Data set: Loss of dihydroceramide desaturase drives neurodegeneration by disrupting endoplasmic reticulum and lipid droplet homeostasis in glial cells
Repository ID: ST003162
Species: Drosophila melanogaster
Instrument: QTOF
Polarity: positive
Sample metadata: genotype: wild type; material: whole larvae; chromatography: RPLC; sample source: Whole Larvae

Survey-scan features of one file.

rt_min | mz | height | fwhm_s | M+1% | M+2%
1.10 | 1327.922 | 4.5e3 | 8 | - | -
1.10 | 1009.707 | 4.2e3 | 5 | - | -
1.10 | 1158.680 | 3.7e3 | 16 | - | -
1.10 | 1388.716 | 3.6e3 | 10 | - | -
1.10 | 1234.640 | 3.5e3 | 5 | - | -
1.10 | 1200.255 | 3.5e3 | 5 | - | -
1.10 | 1059.354 | 3.3e3 | 5 | - | -
1.10 | 1123.490 | 3.1e3 | 4 | - | -
1.10 | 925.903 | 2.9e3 | 5 | - | -
1.10 | 1540.570 | 2.9e3 | 9 | - | -
1.10 | 1177.394 | 2.7e3 | 3 | - | -
1.10 | 1158.429 | 2.6e3 | 4 | - | -
1.10 | 1236.422 | 2.5e3 | 2 | - | -
1.10 | 1245.315 | 2.2e3 | 4 | - | -
1.10 | 1236.205 | 2.2e3 | 5 | 119 | -
1.11 | 1162.434 | 9.6e3 | 9 | - | -
1.11 | 1530.990 | 7.6e3 | 6 | - | -
1.11 | 1107.884 | 6.1e3 | 8 | - | -
1.11 | 1009.892 | 5.2e3 | 7 | - | -
1.11 | 1185.479 | 4.7e3 | 7 | 69 | -
1.11 | 1114.298 | 4.6e3 | 7 | - | -
1.11 | 1010.165 | 4.3e3 | 6 | - | -
1.11 | 1299.848 | 4.3e3 | 6 | - | -
1.11 | 1161.936 | 4.1e3 | 16 | 74 | -
1.11 | 1033.276 | 4.1e3 | 11 | - | -
1.11 | 1387.216 | 3.7e3 | 6 | 108 | -
1.11 | 1353.415 | 3.6e3 | 7 | - | -
1.11 | 1010.253 | 3.5e3 | 4 | - | -
1.11 | 1033.164 | 3.5e3 | 11 | 116 | -
1.11 | 1007.163 | 3.4e3 | 4 | - | -
1.11 | 1264.319 | 3.4e3 | 2 | - | -
1.11 | 1189.047 | 3.2e3 | 6 | - | -
1.11 | 1106.946 | 3.1e3 | 3 | - | -
1.11 | 1165.181 | 3.1e3 | 5 | - | -
1.11 | 1200.506 | 3.0e3 | 4 | - | -
1.11 | 1136.586 | 3.0e3 | 13 | - | -
1.11 | 1390.720 | 2.8e3 | 2 | - | -
1.11 | 1300.182 | 2.7e3 | 4 | - | -
1.11 | 1327.783 | 2.5e3 | 6 | - | -
1.11 | 975.263 | 2.3e3 | 3 | - | -
1.11 | 1232.971 | 2.2e3 | 6 | - | -
1.11 | 1111.381 | 2.2e3 | 3 | - | -
1.11 | 1326.558 | 2.1e3 | 4 | - | -
1.11 | 1549.409 | 2.1e3 | 4 | - | -
1.11 | 1326.446 | 2.1e3 | 3 | - | -
1.12 | 1182.617 | 9.6e3 | 6 | 32 | 57
1.12 | 1530.487 | 9.6e3 | 6 | 26 | -
1.12 | 1110.681 | 8.4e3 | 6 | - | -
1.12 | 1183.191 | 7.7e3 | 7 | - | -
1.12 | 1379.385 | 7.6e3 | 8 | 197 | -
1.12 | 1162.059 | 7.0e3 | 15 | 116 | -
1.12 | 1183.332 | 6.2e3 | 6 | - | -
1.12 | 1162.683 | 5.9e3 | 8 | - | -
1.12 | 1183.987 | 5.8e3 | 5 | 132 | -
1.12 | 1009.983 | 5.7e3 | 7 | - | -
1.12 | 1182.474 | 5.6e3 | 6 | 57 | -
1.12 | 1118.058 | 5.4e3 | 14 | - | -
1.12 | 1177.062 | 4.7e3 | 8 | - | -
1.12 | 1388.355 | 4.6e3 | 5 | - | -
1.12 | 1033.388 | 4.5e3 | 11 | - | -
1.12 | 1114.158 | 4.3e3 | 6 | - | -
1.12 | 1052.990 | 3.8e3 | 5 | - | -
1.12 | 1264.461 | 3.7e3 | 16 | - | -
1.12 | 1331.199 | 3.6e3 | 7 | 101 | -
1.12 | 1387.038 | 3.5e3 | 6 | - | -
1.12 | 1175.060 | 3.4e3 | 8 | 84 | -
1.12 | 1329.685 | 3.3e3 | 6 | - | -
1.12 | 1388.099 | 3.2e3 | 8 | - | -
1.12 | 1053.105 | 3.2e3 | 4 | - | -
1.12 | 1353.560 | 3.1e3 | 4 | - | -
1.12 | 1114.732 | 3.1e3 | 6 | - | -
1.12 | 84.960 | 2.8e3 | 42 | - | -
1.12 | 1200.377 | 2.8e3 | 5 | - | -
1.12 | 1067.002 | 2.8e3 | 6 | - | -
1.12 | 1385.558 | 2.8e3 | 8 | - | -
1.12 | 1385.395 | 2.7e3 | 4 | - | -
1.12 | 1161.804 | 2.6e3 | 5 | - | -
1.12 | 1534.157 | 2.5e3 | 2 | - | -
1.12 | 925.653 | 2.3e3 | 4 | - | -
1.12 | 170.118 | 2.1e3 | 11 | - | -
1.13 | 1183.049 | 1.0e4 | 6 | - | -
1.13 | 1382.390 | 9.8e3 | 7 | 127 | -
1.13 | 1162.310 | 9.6e3 | 15 | - | -
1.13 | 1328.352 | 9.0e3 | 8 | - | -
1.13 | 1184.113 | 8.6e3 | 5 | - | -
1.13 | 1328.674 | 6.7e3 | 6 | 85 | -
1.13 | 1328.506 | 6.6e3 | 10 | - | -
1.13 | 1110.580 | 6.0e3 | 7 | - | -
1.13 | 1326.188 | 5.1e3 | 6 | - | -
1.13 | 1009.802 | 4.8e3 | 8 | - | -
1.13 | 1185.049 | 4.8e3 | 6 | 105 | -
1.13 | 1108.077 | 4.7e3 | 8 | - | -
1.13 | 1331.351 | 4.7e3 | 8 | - | -
1.13 | 1052.769 | 4.4e3 | 6 | - | -
1.13 | 1323.814 | 4.4e3 | 6 | - | -
1.13 | 1323.938 | 4.3e3 | 9 | - | -
1.13 | 1114.585 | 4.1e3 | 7 | - | -
1.13 | 1007.254 | 4.0e3 | 5 | - | -
1.13 | 1182.328 | 3.9e3 | 6 | - | -
1.13 | 1184.895 | 3.7e3 | 5 | - | -
1.13 | 1388.487 | 3.3e3 | 9 | - | -
1.13 | 1353.127 | 3.2e3 | 4 | - | -
1.13 | 1299.683 | 2.8e3 | 5 | 127 | -
1.13 | 1533.983 | 2.4e3 | 2 | 120 | -
1.13 | 1384.719 | 2.2e3 | 4 | 116 | -
1.13 | 1113.076 | 2.1e3 | 2 | - | -
1.13 | 1107.172 | 2.1e3 | 4 | - | -
1.14 | 1382.222 | 6.9e3 | 8 | 181 | -
1.14 | 1016.781 | 5.7e3 | 14 | - | -
1.14 | 1326.022 | 5.2e3 | 5 | - | -
1.14 | 1185.335 | 4.7e3 | 6 | 92 | -
1.14 | 1052.657 | 4.7e3 | 6 | - | -
1.14 | 1185.192 | 4.4e3 | 6 | 106 | -
1.14 | 1331.516 | 3.7e3 | 8 | 62 | -
1.14 | 1331.855 | 3.6e3 | 4 | 83 | -
1.14 | 1183.862 | 3.4e3 | 4 | - | -
1.14 | 1158.807 | 3.2e3 | 8 | - | -
1.14 | 1353.272 | 3.2e3 | 4 | - | -
1.14 | 1186.830 | 3.2e3 | 4 | - | -
1.14 | 1007.073 | 3.1e3 | 5 | - | -
1.14 | 1158.557 | 3.0e3 | 15 | - | -
1.14 | 1114.012 | 3.0e3 | 6 | - | -
1.14 | 1035.332 | 2.8e3 | 4 | - | -
1.14 | 1158.929 | 2.5e3 | 6 | - | -
1.14 | 961.004 | 2.4e3 | 7 | 161 | -
1.15 | 1098.289 | 9.0e3 | 6 | 47 | 33
1.15 | 1184.365 | 8.6e3 | 7 | - | -
1.15 | 1281.837 | 6.2e3 | 6 | 53 | -
1.15 | 1016.599 | 6.0e3 | 14 | - | -
1.15 | 1118.258 | 5.2e3 | 15 | - | -
1.15 | 1185.905 | 5.1e3 | 7 | - | -
1.15 | 1328.851 | 5.0e3 | 6 | 95 | -
1.15 | 1241.996 | 4.8e3 | 7 | - | -
1.15 | 1114.443 | 4.8e3 | 7 | - | -
1.15 | 1329.031 | 4.7e3 | 7 | - | -
1.15 | 1184.749 | 4.6e3 | 7 | 114 | -
1.15 | 1379.215 | 3.6e3 | 9 | 347 | -
1.15 | 1278.334 | 3.5e3 | 6 | - | -
1.15 | 959.126 | 3.5e3 | 6 | - | -
1.15 | 1095.715 | 3.4e3 | 5 | - | -
1.15 | 959.251 | 3.3e3 | 4 | - | -
1.15 | 1016.965 | 3.3e3 | 14 | - | -
1.15 | 1187.095 | 3.3e3 | 4 | - | -
1.15 | 1052.545 | 3.2e3 | 9 | 139 | -
1.15 | 1033.053 | 3.2e3 | 16 | - | -
1.15 | 1385.725 | 3.1e3 | 3 | - | -
1.15 | 1242.056 | 3.1e3 | 11 | 181 | -
1.15 | 1034.831 | 3.1e3 | 6 | 155 | -
1.15 | 1106.839 | 2.9e3 | 4 | - | -
1.15 | 1100.558 | 2.8e3 | 5 | 84 | -
1.15 | 1117.581 | 2.8e3 | 4 | - | -
1.15 | 1385.893 | 2.8e3 | 6 | - | -
1.15 | 1208.964 | 2.6e3 | 3 | - | -
1.15 | 1208.797 | 2.5e3 | 2 | - | -
1.15 | 961.876 | 2.4e3 | 3 | - | -
1.15 | 1107.281 | 2.3e3 | 5 | - | -
1.15 | 1281.170 | 6.9e3 | 6 | 93 | -
1.15 | 1099.003 | 5.7e3 | 6 | - | -
1.15 | 1175.566 | 4.6e3 | 5 | - | -
1.15 | 1096.145 | 4.4e3 | 6 | - | -
1.15 | 961.254 | 4.1e3 | 5 | 66 | -
1.15 | 1118.558 | 3.6e3 | 13 | - | -
1.15 | 1260.937 | 3.5e3 | 4 | - | -
1.15 | 1098.004 | 3.5e3 | 7 | - | -
1.15 | 1264.180 | 3.4e3 | 17 | - | -
1.15 | 1117.859 | 3.4e3 | 15 | 144 | -
1.15 | 1035.000 | 3.2e3 | 6 | 85 | -
1.15 | 1101.019 | 3.0e3 | 7 | - | -
1.15 | 1184.884 | 3.0e3 | 4 | - | -
1.15 | 1328.915 | 2.9e3 | 5 | - | -
1.15 | 1332.028 | 2.8e3 | 4 | - | -
1.15 | 1246.191 | 2.7e3 | 5 | 108 | -
1.15 | 1218.769 | 2.5e3 | 5 | - | -
1.15 | 1180.814 | 2.5e3 | 3 | 132 | -
1.16 | 1513.471 | 7.9e3 | 7 | - | -
1.16 | 1098.862 | 7.0e3 | 6 | - | -
1.16 | 1098.148 | 6.4e3 | 6 | 86 | -
1.16 | 296.258 | 5.7e3 | 18 | - | -
1.16 | 1096.001 | 5.6e3 | 6 | - | -
1.16 | 1095.857 | 5.3e3 | 6 | - | -
1.16 | 1325.685 | 4.9e3 | 7 | - | -
1.16 | 1282.164 | 4.8e3 | 6 | - | -
1.16 | 1016.321 | 4.6e3 | 9 | - | -
1.16 | 961.381 | 4.5e3 | 5 | - | -
1.16 | 1175.816 | 4.2e3 | 5 | - | -
1.16 | 1065.882 | 3.9e3 | 6 | - | -
1.16 | 1329.514 | 3.8e3 | 6 | - | -
1.16 | 1382.055 | 3.5e3 | 8 | - | -
1.16 | 1223.365 | 3.4e3 | 5 | 75 | -
1.16 | 961.130 | 3.2e3 | 5 | - | -
1.16 | 1181.064 | 3.2e3 | 9 | - | -
1.16 | 1012.648 | 3.1e3 | 4 | - | -
1.16 | 1066.216 | 3.1e3 | 6 | - | -
1.16 | 1033.608 | 3.0e3 | 6 | - | -
1.16 | 1096.429 | 3.0e3 | 7 | - | -
1.16 | 1326.341 | 3.0e3 | 5 | - | -
1.16 | 1222.569 | 2.8e3 | 5 | - | -
1.16 | 1267.761 | 2.7e3 | 6 | - | -
1.16 | 1325.518 | 2.7e3 | 2 | 149 | -
1.16 | 1100.878 | 2.7e3 | 5 | - | -
1.16 | 1261.957 | 2.7e3 | 3 | - | -
1.16 | 1222.771 | 2.6e3 | 2 | - | -
1.16 | 1283.043 | 2.3e3 | 6 | - | -
1.16 | 1218.168 | 2.2e3 | 4 | - | -
1.16 | 1222.362 | 2.2e3 | 4 | - | -
1.16 | 1582.183 | 2.1e3 | 5 | - | -
1.17 | 1219.571 | 1.0e4 | 6 | - | -
1.17 | 1219.772 | 7.6e3 | 6 | - | -
1.17 | 1281.504 | 7.3e3 | 6 | 46 | -
1.17 | 1264.569 | 7.2e3 | 4 | 57 | -
1.17 | 1008.815 | 5.8e3 | 6 | 115 | -
1.17 | 1218.970 | 5.7e3 | 6 | 99 | -
1.17 | 1521.230 | 5.6e3 | 7 | 130 | -
1.17 | 1268.366 | 5.3e3 | 6 | 57 | 62
1.17 | 1268.167 | 5.3e3 | 6 | 79 | 69
1.17 | 1117.959 | 5.3e3 | 13 | - | -
1.17 | 1214.376 | 4.8e3 | 5 | - | -
1.17 | 1241.801 | 4.7e3 | 7 | - | -
1.17 | 1065.550 | 4.5e3 | 7 | 73 | -
1.17 | 1065.381 | 4.5e3 | 5 | 118 | -
1.17 | 1268.567 | 4.5e3 | 7 | 63 | 54
1.17 | 1241.598 | 4.3e3 | 8 | 81 | -
1.17 | 1008.648 | 4.2e3 | 5 | 168 | -
1.17 | 1224.168 | 4.1e3 | 5 | - | -
1.17 | 1261.557 | 4.1e3 | 6 | - | -
1.17 | 1268.961 | 3.8e3 | 4 | - | -
1.17 | 1096.287 | 3.7e3 | 6 | - | -
1.17 | 1513.971 | 3.2e3 | 6 | - | -
1.17 | 1284.664 | 3.0e3 | 5 | 119 | -
1.17 | 1242.510 | 2.9e3 | 12 | - | -
1.17 | 1278.729 | 2.8e3 | 5 | - | -
1.17 | 932.049 | 2.8e3 | 7 | - | -
1.17 | 1589.462 | 2.8e3 | 4 | - | -
1.17 | 1285.832 | 2.7e3 | 5 | 117 | -
1.17 | 1213.781 | 2.5e3 | 6 | - | -
1.17 | 1101.859 | 2.4e3 | 2 | - | -
1.17 | 1527.224 | 2.3e3 | 2 | 128 | -
1.17 | 1223.165 | 2.1e3 | 3 | - | -
1.18 | 1219.170 | 8.6e3 | 6 | 35 | -
1.18 | 1265.164 | 6.1e3 | 5 | - | -
1.18 | 1278.659 | 5.7e3 | 7 | 41 | -
1.18 | 1209.976 | 5.6e3 | 7 | - | -
1.18 | 1584.703 | 5.5e3 | 6 | 131 | -
1.18 | 1264.352 | 5.3e3 | 4 | 95 | -
1.18 | 1223.767 | 5.2e3 | 5 | - | -
1.18 | 1242.188 | 5.2e3 | 10 | - | -
1.18 | 1261.354 | 5.0e3 | 6 | - | -
1.18 | 1223.968 | 5.0e3 | 5 | - | -
1.18 | 1281.001 | 4.8e3 | 6 | 170 | -
1.18 | 1268.763 | 4.5e3 | 5 | 75 | -
1.18 | 1278.485 | 4.2e3 | 6 | - | -
1.18 | 1278.847 | 4.2e3 | 7 | - | -
1.18 | 1274.745 | 3.6e3 | 5 | - | -
1.18 | 1584.452 | 3.3e3 | 5 | 198 | -
1.18 | 1213.984 | 3.2e3 | 6 | - | -
1.18 | 1187.610 | 3.2e3 | 4 | - | -
1.18 | 1012.487 | 2.6e3 | 6 | - | -
1.18 | 1218.576 | 2.4e3 | 4 | - | -
1.18 | 1589.711 | 2.3e3 | 3 | - | -
1.18 | 1018.238 | 2.3e3 | 6 | - | -
1.18 | 1587.434 | 2.3e3 | 3 | - | -
1.18 | 1586.695 | 2.2e3 | 3 | - | -
1.19 | 1264.961 | 7.4e3 | 6 | 41 | -
1.19 | 1215.779 | 5.5e3 | 5 | - | -
1.19 | 1529.708 | 5.0e3 | 5 | - | -
1.19 | 1580.447 | 4.9e3 | 5 | 123 | -
1.19 | 1261.162 | 4.8e3 | 7 | - | -
1.19 | 1223.569 | 4.0e3 | 7 | - | -
1.19 | 1274.545 | 4.0e3 | 5 | - | -
1.19 | 1016.870 | 3.9e3 | 13 | - | -
1.19 | 1275.451 | 3.6e3 | 6 | - | -
1.19 | 1527.963 | 3.6e3 | 6 | 99 | -
1.19 | 1269.949 | 3.5e3 | 5 | - | -
1.19 | 1520.979 | 3.4e3 | 6 | 213 | -
1.19 | 1530.195 | 3.2e3 | 3 | - | -
1.19 | 1279.052 | 3.1e3 | 5 | - | -
1.19 | 1580.196 | 3.1e3 | 5 | 203 | -
1.19 | 1214.185 | 2.9e3 | 6 | - | -
1.19 | 1278.254 | 2.8e3 | 7 | 107 | -
1.19 | 1241.395 | 2.8e3 | 7 | - | -
1.19 | 1576.440 | 2.7e3 | 5 | - | -
1.19 | 1101.152 | 2.6e3 | 9 | - | -
1.19 | 1519.470 | 2.4e3 | 4 | - | -
1.19 | 1279.337 | 2.3e3 | 6 | - | -
1.19 | 1576.941 | 1.9e3 | 2 | - | -
1.20 | 1264.759 | 9.6e3 | 6 | 36 | -
1.20 | 1516.723 | 7.0e3 | 8 | - | -
1.20 | 1257.035 | 5.6e3 | 5 | 69 | -
1.20 | 1267.966 | 4.3e3 | 5 | - | -
1.20 | 1062.547 | 4.0e3 | 6 | 116 | -
1.20 | 1261.754 | 3.8e3 | 5 | - | -
1.20 | 1261.428 | 3.5e3 | 5 | - | -
1.20 | 1274.344 | 3.2e3 | 5 | 123 | -
1.20 | 1253.838 | 3.1e3 | 4 | - | -
1.20 | 1278.937 | 2.8e3 | 5 | - | -
1.20 | 1279.147 | 2.7e3 | 6 | 86 | -
1.20 | 1589.211 | 2.4e3 | 4 | - | -
1.20 | 1275.652 | 2.4e3 | 5 | - | -
1.20 | 1576.191 | 2.2e3 | 4 | - | -
1.20 | 1512.717 | 9.4e3 | 7 | 122 | -
1.20 | 1257.621 | 6.7e3 | 9 | - | -
1.20 | 1257.234 | 5.7e3 | 6 | - | -
1.20 | 1512.466 | 5.5e3 | 9 | 194 | -
1.20 | 1261.620 | 5.1e3 | 6 | - | -
1.20 | 1261.829 | 4.4e3 | 4 | - | -
1.20 | 1257.867 | 3.9e3 | 3 | - | -
1.20 | 1275.252 | 3.6e3 | 6 | - | -
1.20 | 1046.870 | 3.2e3 | 5 | - | -
1.20 | 1586.200 | 3.1e3 | 5 | 63 | -
1.20 | 425.214 | 2.6e3 | 15 | - | -
1.20 | 1571.443 | 2.5e3 | 4 | 81 | -
1.20 | 1516.471 | 2.4e3 | 7 | - | -
1.20 | 1576.532 | 2.1e3 | 4 | - | -
1.20 | 1279.450 | 2.1e3 | 4 | - | -
1.20 | 1525.734 | 2.1e3 | 5 | - | -
1.21 | 1118.158 | 5.5e3 | 13 | - | -
1.21 | 1275.049 | 5.0e3 | 5 | - | -
1.21 | 403.233 | 4.6e3 | 18 | - | -
1.21 | 1256.837 | 4.2e3 | 6 | - | -
1.21 | 1261.022 | 4.1e3 | 17 | 86 | -
1.21 | 1256.440 | 3.4e3 | 6 | - | -
1.21 | 1256.640 | 3.2e3 | 6 | - | -
1.21 | 1256.240 | 3.1e3 | 6 | - | -
1.21 | 1242.282 | 3.0e3 | 14 | - | -
1.21 | 1566.688 | 2.8e3 | 6 | 199 | -
1.21 | 1274.943 | 2.6e3 | 5 | - | -
1.21 | 1017.051 | 2.5e3 | 5 | - | -
1.21 | 1576.784 | 2.3e3 | 4 | 97 | -
1.21 | 1512.213 | 2.2e3 | 6 | - | -
1.21 | 1581.035 | 2.2e3 | 4 | - | -
1.21 | 1581.779 | 2.1e3 | 2 | 118 | -
1.21 | 1575.297 | 1.9e3 | 3 | 103 | -
1.22 | 1043.866 | 7.7e3 | 6 | 230 | -
1.22 | 1252.436 | 7.2e3 | 5 | 113 | -
1.22 | 1257.448 | 5.5e3 | 8 | - | -
1.22 | 1566.937 | 4.9e3 | 5 | 109 | -
1.22 | 1047.037 | 4.2e3 | 5 | 94 | -
1.22 | 1118.459 | 3.8e3 | 13 | - | -
1.22 | 1256.041 | 3.2e3 | 6 | - | -
1.22 | 1100.770 | 2.5e3 | 4 | - | -
1.22 | 1260.032 | 2.3e3 | 6 | - | -
1.22 | 1050.531 | 2.0e3 | 4 | - | -
1.22 | 1062.377 | 1.9e3 | 3 | 267 | -
1.23 | 1016.688 | 6.3e3 | 13 | - | -
1.23 | 1253.638 | 5.1e3 | 6 | - | -
1.23 | 1016.417 | 4.5e3 | 13 | - | -
1.23 | 1047.204 | 3.7e3 | 5 | 107 | -
1.23 | 1047.371 | 3.5e3 | 5 | 117 | -
1.23 | 1191.059 | 2.3e3 | 3 | - | -
1.23 | 1255.834 | 1.8e3 | 2 | - | -
1.24 | 1016.507 | 6.4e3 | 11 | - | -
1.24 | 1100.535 | 3.4e3 | 6 | - | -
1.24 | 1180.068 | 3.0e3 | 5 | 80 | -
1.24 | 980.237 | 3.0e3 | 7 | - | -
1.24 | 1118.655 | 2.1e3 | 4 | - | -
1.24 | 1075.500 | 1.9e3 | 3 | - | -
1.24 | 122.097 | 1.8e3 | 3 | - | -
1.25 | 1242.734 | 1.9e3 | 3 | - | -
1.25 | 1103.405 | 1.7e3 | 3 | - | -
1.25 | 979.981 | 4.0e3 | 5 | 79 | -
1.25 | 1241.979 | 2.4e3 | 2 | - | -
1.25 | 1257.316 | 2.4e3 | 9 | 73 | -
1.25 | 1018.502 | 2.2e3 | 4 | - | -
1.25 | 170.117 | 2.2e3 | 8 | - | -
1.25 | 1274.011 | 1.9e3 | 2 | 82 | -
1.25 | 1285.011 | 1.8e3 | 2 | - | -
1.26 | 912.419 | 9.8e3 | 6 | 83 | -
1.26 | 784.053 | 8.8e3 | 2 | 20 | -
1.26 | 806.035 | 4.4e3 | 2 | - | -
1.26 | 280.264 | 3.5e3 | 19 | - | -
1.26 | 1075.159 | 2.7e3 | 5 | - | -
1.26 | 724.707 | 2.3e3 | 2 | - | -
1.26 | 1165.309 | 2.1e3 | 3 | - | -
1.26 | 1165.182 | 2.1e3 | 5 | - | -
1.26 | 1467.042 | 1.9e3 | 5 | - | -
1.26 | 1161.807 | 1.7e3 | 3 | - | -
1.27 | 630.069 | 8.6e3 | 2 | - | -
1.27 | 608.615 | 6.5e3 | 6 | - | -
1.27 | 1272.035 | 6.4e3 | 4 | 35 | -
1.27 | 1271.032 | 5.2e3 | 4 | 131 | -
1.27 | 746.097 | 3.4e3 | 4 | - | -
1.27 | 841.907 | 3.2e3 | 4 | 104 | -
1.27 | 1262.524 | 3.2e3 | 4 | 193 | -
1.27 | 1272.539 | 3.0e3 | 3 | - | -
1.27 | 1165.058 | 2.8e3 | 4 | - | -
1.27 | 401.061 | 2.8e3 | 2 | - | -
1.27 | 168.065 | 2.6e3 | 2 | - | -
1.27 | 1237.151 | 2.6e3 | 2 | - | -
1.27 | 744.083 | 2.3e3 | 4 | - | -
1.27 | 1258.180 | 2.2e3 | 7 | - | -
1.27 | 913.923 | 2.1e3 | 5 | - | -
1.27 | 1280.046 | 2.1e3 | 4 | - | -
1.27 | 1158.433 | 1.8e3 | 4 | 105 | -
1.28 | 144.066 | 6.8e3 | 3 | - | -
1.28 | 405.010 | 6.7e3 | 3 | - | -
1.28 | 1257.750 | 4.5e3 | 12 | - | -
1.28 | 126.055 | 4.0e3 | 2 | - | -
1.28 | 840.080 | 3.5e3 | 2 | - | -
1.28 | 1100.787 | 2.8e3 | 3 | - | -
1.28 | 1179.569 | 2.8e3 | 5 | - | -
